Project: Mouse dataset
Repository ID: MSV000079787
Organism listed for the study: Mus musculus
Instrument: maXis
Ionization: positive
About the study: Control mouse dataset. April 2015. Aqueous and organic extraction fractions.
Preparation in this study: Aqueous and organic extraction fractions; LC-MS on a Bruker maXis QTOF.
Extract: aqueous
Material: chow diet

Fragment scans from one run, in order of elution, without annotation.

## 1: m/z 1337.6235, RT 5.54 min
strong (>30%): 187.0596 189.0392 226.1154 247.0823 249.0587 292.1019 339.2060 354.1780 359.0964 383.3448 423.3621 441.3750 599.3812 707.3423

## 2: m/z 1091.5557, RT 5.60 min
strong (>30%): 226.1161 354.1761 423.3582
medium (5-30%): 217.1343 227.1205 243.1441 257.1235 337.1469 339.2003 355.1747 424.3640 451.2308 470.2349 598.2951

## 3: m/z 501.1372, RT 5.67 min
strong (>30%): 271.0604 272.0636
medium (5-30%): 141.0191 156.1249 158.9952 159.1196 175.1525 203.1779 235.1352 299.0532 299.0922 300.0900 320.2491 341.1547

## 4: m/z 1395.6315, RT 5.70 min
strong (>30%): 169.0486 289.0907
medium (5-30%): 109.0279 127.0376 163.0595 226.1158 229.0703 271.0806 290.0935 354.1748 421.3420 439.3527 457.3665 598.2948

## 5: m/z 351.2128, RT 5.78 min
strong (>30%): 351.2114
medium (5-30%): 131.0145 147.0425 151.1126 155.0846 169.0183 193.0959 200.0732 270.1222 285.0800 292.2202 321.0723 327.0985 349.1975

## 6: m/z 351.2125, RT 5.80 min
strong (>30%): 351.2107
medium (5-30%): 117.0710 131.0500 134.0603 197.0904 201.1231 250.1755 281.0875 285.0823 285.1260 302.1695 306.1263 338.0421 349.1955

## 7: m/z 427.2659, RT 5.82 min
strong (>30%): 427.2623
medium (5-30%): 118.0853 144.0604 161.0934 202.1008 228.0841 230.0970 255.1802 269.1384 283.2572 313.6587 321.0277 385.2298 425.2494

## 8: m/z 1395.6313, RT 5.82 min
strong (>30%): 229.0691 289.0908 354.1743
medium (5-30%): 127.0389 163.0601 169.0493 187.0583 211.0584 226.1198 290.0930 422.3391 439.3565 462.2757 615.3868

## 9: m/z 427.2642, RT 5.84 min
strong (>30%): 427.2643
medium (5-30%): 98.0586 114.0610 118.0840 124.0677 132.0850 145.0367 166.0584 201.1105 227.0828 251.1366 301.1776 410.2885 425.2452

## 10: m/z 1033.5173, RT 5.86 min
strong (>30%): 217.1308 226.1163 354.1751 497.3618 598.2985
medium (5-30%): 163.0598 243.1434 337.1488 339.2006 437.3370 462.2641 498.3608 515.3770 707.3422

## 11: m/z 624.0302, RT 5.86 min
strong (>30%): 622.0280
medium (5-30%): 540.0045
weak (<5%): 393.9693 455.9863 475.9910 477.9897 558.0153 624.0322

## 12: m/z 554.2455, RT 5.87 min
strong (>30%): 136.0746 181.0950 184.0726 536.2424 554.2447
medium (5-30%): 159.0906 169.0766 182.0956 209.0895 245.1277 273.1240 301.1497 328.1579 497.0738

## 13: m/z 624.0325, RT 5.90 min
strong (>30%): 622.0291
medium (5-30%): 540.0048
weak (<5%): 331.9533 393.9694 413.9761 455.9861 475.9909 477.9898 541.0073 558.0159 624.0328

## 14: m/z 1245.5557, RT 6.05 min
strong (>30%): 198.1234 209.0931 226.1173 239.1161 339.1935 354.1750 368.1588 551.3653 1245.5605
medium (5-30%): 230.1090 257.1256 326.1749 520.2869 598.2919

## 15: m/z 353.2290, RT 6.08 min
strong (>30%): 353.2285
medium (5-30%): 141.0191 166.1201 175.8759 212.1597 218.1555 227.0545 227.0739 266.0490 279.2555 282.1510 313.0459 324.2004 351.2147

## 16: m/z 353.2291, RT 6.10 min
strong (>30%): 353.2289
medium (5-30%): 98.9772 149.0574 176.1585 177.0609 218.1528 229.0713 256.0937 269.1060 316.2338 328.1102 334.1970 335.2122 351.2086

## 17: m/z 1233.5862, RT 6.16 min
strong (>30%): 101.0685 109.0302 115.0839 120.0800 169.0492 226.1176 229.0695 240.0930 289.0897 354.1747 421.3414 439.3544 451.2340 551.3608

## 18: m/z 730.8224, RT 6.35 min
strong (>30%): 109.0278 141.0166 145.0493 163.0599 169.0475 361.2837 471.2370 485.1243
medium (5-30%): 127.0365 159.0289 211.0550 439.3563 471.7503 486.1251

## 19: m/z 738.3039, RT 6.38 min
strong (>30%): 127.0385 169.0476 321.0454 423.0853 441.0892 479.7379 488.2333 497.0769 557.0962
medium (5-30%): 129.1036 133.1026 411.2285 424.0874 519.0940

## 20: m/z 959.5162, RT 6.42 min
strong (>30%): 169.0493 421.3466 439.3560 457.3644 458.3673
medium (5-30%): 95.0882 109.0277 163.0574 201.1613 203.1778 331.2634 440.3614 615.3862 616.3972

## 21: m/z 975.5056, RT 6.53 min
strong (>30%): 136.0737 163.0582 191.1811 203.1795 247.1703 439.3548 440.3583 455.3469 457.3632 458.3653
medium (5-30%): 120.0805 141.0151 173.1281 241.1890

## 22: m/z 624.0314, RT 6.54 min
strong (>30%): 622.0291
medium (5-30%): 477.9879 540.0049 558.0162
weak (<5%): 393.9716 413.9749 455.9858 475.9930 541.0107 624.0314

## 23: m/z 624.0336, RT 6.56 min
strong (>30%): 622.0281
medium (5-30%): 540.0057
weak (<5%): 393.9692 415.9704 455.9864 475.9923 477.9881 558.0131 624.0335

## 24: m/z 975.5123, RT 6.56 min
strong (>30%): 141.0192 163.0572 189.1622 203.1738 226.1152 361.0349 377.0375 393.3575 439.3533 440.3528 457.3636 458.3697
medium (5-30%): 191.1775 205.1932

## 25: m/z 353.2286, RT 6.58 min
strong (>30%): 179.0327 353.2289
medium (5-30%): 180.0354 299.0879
weak (<5%): 109.1060 113.0240 149.1326 151.0375 152.0486 172.0722 179.0813 180.0665 257.0757 351.2115

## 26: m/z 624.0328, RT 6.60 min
strong (>30%): 622.0281
medium (5-30%): 540.0048
weak (<5%): 393.9707 455.9856 475.9934 477.9885 558.0137 624.0322

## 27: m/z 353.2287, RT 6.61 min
strong (>30%): 179.0327 353.2288
medium (5-30%): 163.1094 172.0773 180.0347 299.0904 317.2143 351.2105
weak (<5%): 126.0193 137.0601 161.1202 163.1475 205.1216 280.0807

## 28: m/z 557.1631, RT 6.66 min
strong (>30%): 177.0533 184.0716
medium (5-30%): 109.0274 117.0323 127.0423 145.0264 146.0318 169.0485 178.0572 185.0767 285.0757
weak (<5%): 170.0489 175.0323 541.3040

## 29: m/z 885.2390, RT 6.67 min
strong (>30%): 885.2382
medium (5-30%): 129.1001 136.0746 139.0408 159.0913 169.0515 177.0567 239.1100 262.0969 343.0768 367.1674 597.1524 706.6666 871.0557

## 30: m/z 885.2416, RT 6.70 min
strong (>30%): 885.2417
medium (5-30%): 120.0813 129.1028 141.1009 159.0924 177.0531 201.0837 247.1659 270.1375 270.1816 343.0734 579.1375 616.2988 875.8160

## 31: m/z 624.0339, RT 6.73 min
strong (>30%): 622.0278
medium (5-30%): 477.9892 540.0049
weak (<5%): 393.9690 413.9773 415.9712 455.9874 475.9905 541.0043 558.0148 624.0330

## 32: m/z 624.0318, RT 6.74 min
strong (>30%): 622.0286
medium (5-30%): 540.0048
weak (<5%): 393.9708 455.9862 475.9923 477.9884 558.0174 624.0299

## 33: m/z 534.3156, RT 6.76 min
strong (>30%): 184.0715
medium (5-30%): 91.0580 104.1052 134.0918 144.0438 177.0524 231.0122 302.1283 419.6660 448.7329 458.7165 498.2986 517.3021 518.3181

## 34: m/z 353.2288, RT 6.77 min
strong (>30%): 353.2269
medium (5-30%): 137.9962 145.1015 149.0234 151.0736 162.0869 179.0334 182.0365 191.1403 261.1410 291.2312 322.0790 333.2706 351.2117

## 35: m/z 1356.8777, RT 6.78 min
strong (>30%): 226.1168 354.1759
medium (5-30%): 198.1221 240.0963 243.1441 257.1229 337.1517 355.1768 470.2348 482.2346 483.2315 579.2855 598.2952 951.4622

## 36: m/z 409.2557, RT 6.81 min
strong (>30%): 409.2537
medium (5-30%): 118.0875 130.8733 135.1158 157.0987 175.1429 233.0889 252.0679 284.0619 363.1245 376.2563 391.2100 392.3012 407.2354

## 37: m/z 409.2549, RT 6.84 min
strong (>30%): 409.2536
medium (5-30%): 67.9162 105.0736 107.0865 114.0653 203.1718 233.1192 260.1993 264.0918 281.0950 303.1772 394.2349 407.1100 407.2361

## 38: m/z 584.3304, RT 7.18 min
strong (>30%): 184.0720
medium (5-30%): 104.1081 125.0000 127.0354 185.0754 203.1758 363.0584 423.0813 441.0861 497.0820 523.2304 558.0214 566.3192 567.3309

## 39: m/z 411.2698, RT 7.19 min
strong (>30%): 411.2698
medium (5-30%): 409.2550
weak (<5%): 109.1019 135.1147 224.1371 229.0141 253.2069 256.1065 267.7985 309.1566 359.2352 367.1752 374.2549 408.3119

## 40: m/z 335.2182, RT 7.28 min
strong (>30%): 335.2175
medium (5-30%): 108.0402 123.0809 124.0724 131.0806 147.0812 148.1034 159.0857 163.1096 172.1167 176.1091 190.1318 209.0826 333.1967

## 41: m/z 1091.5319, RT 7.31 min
strong (>30%): 1091.5317
medium (5-30%): 127.0381 145.0487 146.0520 159.0873 217.1936 405.3454 423.3585 424.3641 507.1335 508.1359 963.4670 964.4744 981.4702

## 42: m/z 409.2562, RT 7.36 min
strong (>30%): 409.2551
medium (5-30%): 161.1531 202.1077 220.1091 237.0714 283.2040 286.0705 287.1530 297.9743 298.9164 303.1360 319.1960 342.8886 351.1769

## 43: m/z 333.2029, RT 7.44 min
strong (>30%): 333.2000
medium (5-30%): 107.0503 109.1019 112.9435 117.0690 147.0620 165.0215 173.1313 190.9835 199.1412 206.0215 207.0638 259.1636 322.1898

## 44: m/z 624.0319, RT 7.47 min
strong (>30%): 622.0286
medium (5-30%): 477.9875 540.0043
weak (<5%): 393.9692 415.9693 455.9867 475.9905 558.0165 624.0329

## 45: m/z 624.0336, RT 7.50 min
strong (>30%): 622.0284
medium (5-30%): 540.0048
weak (<5%): 393.9700 413.9738 455.9839 475.9930 477.9901 541.0086 558.0130 624.0306

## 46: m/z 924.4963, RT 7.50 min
strong (>30%): 145.0489 405.3509 423.3599 424.3633
medium (5-30%): 127.0393 141.0180 159.0275 163.0600 217.1942 255.2094 406.3515 567.3981 581.3768 599.3962

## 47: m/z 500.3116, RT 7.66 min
strong (>30%): 104.1067 124.9991 184.0721 500.3160
medium (5-30%): 63.0249 135.1193 162.8250 166.0611 185.0748 203.1737 235.9508 269.0799 369.0790 369.2067

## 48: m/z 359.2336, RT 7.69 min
strong (>30%): 359.2364
medium (5-30%): 129.0945 135.1147 145.0943 157.1022 170.0991 173.0999 174.0821 184.0702 210.9729 256.1702 268.0917 319.1427 341.2542

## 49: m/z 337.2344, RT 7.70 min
strong (>30%): 337.2340
medium (5-30%): 93.0718 117.0454 129.0686 131.0830 137.1046 154.9461 183.1150 202.0842 232.1087 259.2022 288.7100 335.2205 335.2734

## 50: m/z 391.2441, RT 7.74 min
strong (>30%): 391.2427
medium (5-30%): 131.0831 183.0612 223.1029 241.1114 257.1014 259.1147 261.0608 267.9811 319.1358 319.3124 331.1538 353.2037 371.2094

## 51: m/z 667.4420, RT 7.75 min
strong (>30%): 353.1967 371.2076
medium (5-30%): 223.0961 241.1127 259.1213 312.8351 337.2354 338.2376 354.2035 355.1982 357.1982 369.1966 372.2101 389.2195

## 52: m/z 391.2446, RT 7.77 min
strong (>30%): 391.2437
medium (5-30%): 107.0846 110.0703 131.0009 156.0751 175.0641 183.1177 253.1102 259.1168 317.9884 343.7222 355.2614 371.2132 389.2220

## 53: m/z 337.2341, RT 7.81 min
strong (>30%): 335.2178 337.2328
medium (5-30%): 67.9130 95.0853 99.0902 133.0568 135.1142 138.0991 145.0344 169.0969 176.1453 229.0783 292.2239 293.1875

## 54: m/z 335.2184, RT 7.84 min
strong (>30%): 335.2167
medium (5-30%): 91.0542 105.0698 107.0853 124.9851 141.0679 174.1462 175.1167 202.0643 211.0612 229.0910 237.1324 241.1134 277.1081

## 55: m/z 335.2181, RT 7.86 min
strong (>30%): 335.2162
medium (5-30%): 91.0562 105.0805 112.0486 121.0986 136.9320 137.0930 139.0293 149.0988 154.9436 181.0586 223.1026 227.0968 263.1261

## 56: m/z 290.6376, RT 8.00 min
strong (>30%): 125.0008 162.9440 184.0734
medium (5-30%): 104.1068 110.9768 112.9944 128.9838 136.9305 139.0316 166.0622 180.9582 181.0303 210.9690 240.0964

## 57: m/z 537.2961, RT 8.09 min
strong (>30%): 481.2302
medium (5-30%): 104.1067 107.0838 146.9814 184.0720 318.1787 335.2596 471.1997 482.2375
weak (<5%): 170.0369 357.2338 421.2580 437.2006 535.3438

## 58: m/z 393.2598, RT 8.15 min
strong (>30%): 393.2584
medium (5-30%): 97.0444 109.0999 133.1007 147.1176 172.9769 175.1510 184.0714 193.0796 234.1843 308.7440 341.1221 359.2241 391.2448

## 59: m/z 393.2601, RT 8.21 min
strong (>30%): 393.2585
medium (5-30%): 340.0129
weak (<5%): 151.1129 193.0576 213.0770 258.1428 275.1570 302.9594 313.1590 331.1755 341.1791 350.0123 350.7350 351.1763

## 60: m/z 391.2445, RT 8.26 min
strong (>30%): 391.2443
medium (5-30%): 109.0999 119.0825 333.1704
weak (<5%): 95.0920 107.0866 180.0096 191.0304 196.0082 247.0849 247.9326 270.9803 330.9496 341.1990

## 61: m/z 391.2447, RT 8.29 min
strong (>30%): 391.2438
medium (5-30%): 93.0708 98.9726 104.1029 156.0721 158.9981 184.0735 236.0933 249.0629 326.1389 328.9916 338.1038 355.2333 389.2414

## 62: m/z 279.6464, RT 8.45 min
strong (>30%): 104.1066 112.9905 118.9199 136.9299 162.9454 184.0727
medium (5-30%): 125.0002 135.9228 154.9401 166.0627 180.9576 192.9568 198.9660 210.9684

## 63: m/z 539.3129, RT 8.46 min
strong (>30%): 104.1073 483.2465
medium (5-30%): 146.9813 184.0722 337.2717 473.1957 484.2477 502.3263 539.3097
weak (<5%): 124.9992 319.1919 337.2046 439.2179 455.1869

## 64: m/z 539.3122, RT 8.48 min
strong (>30%): 104.1071 483.2471
medium (5-30%): 146.9814 184.0720 337.2706 484.2499 502.3272
weak (<5%): 240.0972 319.1909 337.2030 439.2187 473.1980 503.3253 539.3102

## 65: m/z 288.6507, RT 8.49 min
strong (>30%): 124.9993 184.0721
medium (5-30%): 104.1084 118.9199 131.0000 166.0600 181.0246 192.9567 199.9355 214.9424 237.9891 240.0978 256.0007 270.9958

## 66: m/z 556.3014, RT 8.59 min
strong (>30%): 122.0603 140.0689 220.0361 556.3020
medium (5-30%): 123.0622 125.0002 141.0698 155.0072 184.0722 221.0405 294.0739 337.2693 338.2802 473.2029

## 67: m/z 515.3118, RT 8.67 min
strong (>30%): 104.1072 459.2465
medium (5-30%): 146.9812 184.0719 313.2724 460.2499 478.3280
weak (<5%): 180.9576 314.2736 334.9607 415.2214 449.1935 485.7772 515.3104

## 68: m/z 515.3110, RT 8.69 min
strong (>30%): 104.1070 459.2457
medium (5-30%): 146.9812 184.0719 313.2718 460.2486 478.3260
weak (<5%): 125.0005 180.9588 198.9645 314.2790 415.2173 420.2519 485.7788

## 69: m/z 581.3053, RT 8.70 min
strong (>30%): 104.1078 155.0086 184.0742 265.2488 339.2880 340.2885
medium (5-30%): 247.2382 295.1949 317.0707 337.2792 457.1878 475.2167 478.2598 534.2797

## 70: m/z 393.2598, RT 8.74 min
strong (>30%): 393.2591
medium (5-30%): 95.0938 108.0920 147.1128 184.0736 235.9419 281.1849 339.1653 391.2399
weak (<5%): 132.0053 148.1163 180.0257 247.0130 313.9414

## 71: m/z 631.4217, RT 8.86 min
strong (>30%): 317.1768 335.1880 353.1985
medium (5-30%): 184.0708 318.1802 319.2224 333.2052 336.1931 337.1855 337.2334 339.1924 354.2014
weak (<5%): 337.1443 341.2067

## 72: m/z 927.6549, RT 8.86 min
strong (>30%): 317.1780 335.1888 353.1989 595.4026
medium (5-30%): 318.1793 336.1928 354.2012 371.2045 596.4070 613.4106 614.4104 631.4203 632.4211 633.4205

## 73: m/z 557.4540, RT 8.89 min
strong (>30%): 175.1449 317.2428 557.4559
medium (5-30%): 119.0847 140.0716 161.1336 184.0744 201.1617 291.1841 315.2224 445.3276 475.2112 521.4272 539.4370

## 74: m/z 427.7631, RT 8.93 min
strong (>30%): 184.0721 333.1723 335.1840 351.1823
medium (5-30%): 104.1072 112.9915 158.9970 192.9581 240.0987 275.1286 315.1556 317.1740 334.1719 339.2226

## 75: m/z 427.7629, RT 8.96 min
strong (>30%): 184.0724 317.1781 333.1703
medium (5-30%): 104.1057 192.9541 240.1017 281.1595 293.1416 315.1583 321.2122 334.1714 335.1893 351.1864 353.1960

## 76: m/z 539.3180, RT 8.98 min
strong (>30%): 539.3163
medium (5-30%): 104.1080 146.9813 184.0724 337.2738 483.2430 504.3516
weak (<5%): 185.0795 319.1983 337.1945 374.1512 475.2163 484.2425 537.2961

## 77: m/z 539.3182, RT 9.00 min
strong (>30%): 539.3173
medium (5-30%): 104.1080 184.0720 483.2486
weak (<5%): 125.0039 146.9820 169.8061 180.9551 243.1185 259.0741 319.1923 329.1504 439.7776 537.3073

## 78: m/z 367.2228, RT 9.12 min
strong (>30%): 347.2568 365.2648
medium (5-30%): 105.0685 164.0211 177.1295 203.0489 205.0468 219.1244 220.0888 239.1136 267.2130 322.2581 350.2248 351.1808

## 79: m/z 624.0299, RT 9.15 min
strong (>30%): 622.0288
medium (5-30%): 540.0064
weak (<5%): 475.9917 477.9904 558.0168 624.0346

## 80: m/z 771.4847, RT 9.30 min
strong (>30%): 771.4797
medium (5-30%): 133.1098 184.0761 191.1022 281.1418 380.9627 413.2094 444.1545 473.1909 571.2365 582.0420 606.1155 609.4650 691.8330

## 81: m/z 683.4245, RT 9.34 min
strong (>30%): 622.0228 683.4313
medium (5-30%): 163.1353 184.0763 227.0490 276.2146 337.1604 341.7365 362.0250 369.1676 411.1526 442.0512 500.5945 503.6628

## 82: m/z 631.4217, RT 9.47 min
strong (>30%): 335.1884 353.1979
medium (5-30%): 235.0978 251.0929 253.1126 269.1041 317.1790 336.1911 354.2039 371.2091 631.4252
weak (<5%): 319.2212 323.1890 351.1810

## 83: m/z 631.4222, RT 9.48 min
strong (>30%): 335.1882 353.1986
medium (5-30%): 195.0709 213.0778 231.0904 235.0964 253.1119 269.1039 333.1723 336.1937 351.1769 354.2018 371.2089 631.4194

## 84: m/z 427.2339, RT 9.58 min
strong (>30%): 335.1908 339.2176 353.1993
medium (5-30%): 184.0710 214.0808 235.0930 247.0789 303.1825 317.1805 321.2054 337.2116 341.2070 354.2037 375.2462

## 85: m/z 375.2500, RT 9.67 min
strong (>30%): 135.1149 335.1870 375.2461
medium (5-30%): 134.9993 145.1012 167.0425 172.0073 185.1353 196.1198 267.2158 289.1453 317.1716 337.2042 353.1948

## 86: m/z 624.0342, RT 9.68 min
strong (>30%): 622.0289
medium (5-30%): 477.9900 540.0052 558.0169
weak (<5%): 393.9698 413.9745 455.9871 475.9916 624.0342

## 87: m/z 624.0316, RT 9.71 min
strong (>30%): 622.0286
medium (5-30%): 540.0051
weak (<5%): 393.9695 455.9861 475.9945 477.9882 558.0115 624.0303

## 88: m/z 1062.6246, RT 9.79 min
strong (>30%): 1062.6272
medium (5-30%): 159.0733 191.1047 349.2584 354.1688 594.4029 662.9667 711.1454 726.2873 758.5945 790.4741 835.1240 852.5717 1003.7798

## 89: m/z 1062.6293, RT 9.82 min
strong (>30%): 1062.6354
medium (5-30%): 129.0991 267.1445 438.0805 489.2994 517.5992 532.2631 549.3035 555.4872 610.3998 643.9828 688.4390 747.2303 807.7511

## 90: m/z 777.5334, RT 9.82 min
strong (>30%): 777.5305
medium (5-30%): 198.1204 203.1750 251.2316 315.1627 341.1773 342.8962 395.1569 420.1722 428.7334 436.7028 489.6604 605.9286 710.1743

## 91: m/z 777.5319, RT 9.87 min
strong (>30%): 777.5328
medium (5-30%): 184.0691 242.9977 255.0950 376.1483 441.3192 526.0784 578.9680 587.3400 604.0933 634.3503 708.4574 774.4803 774.9733
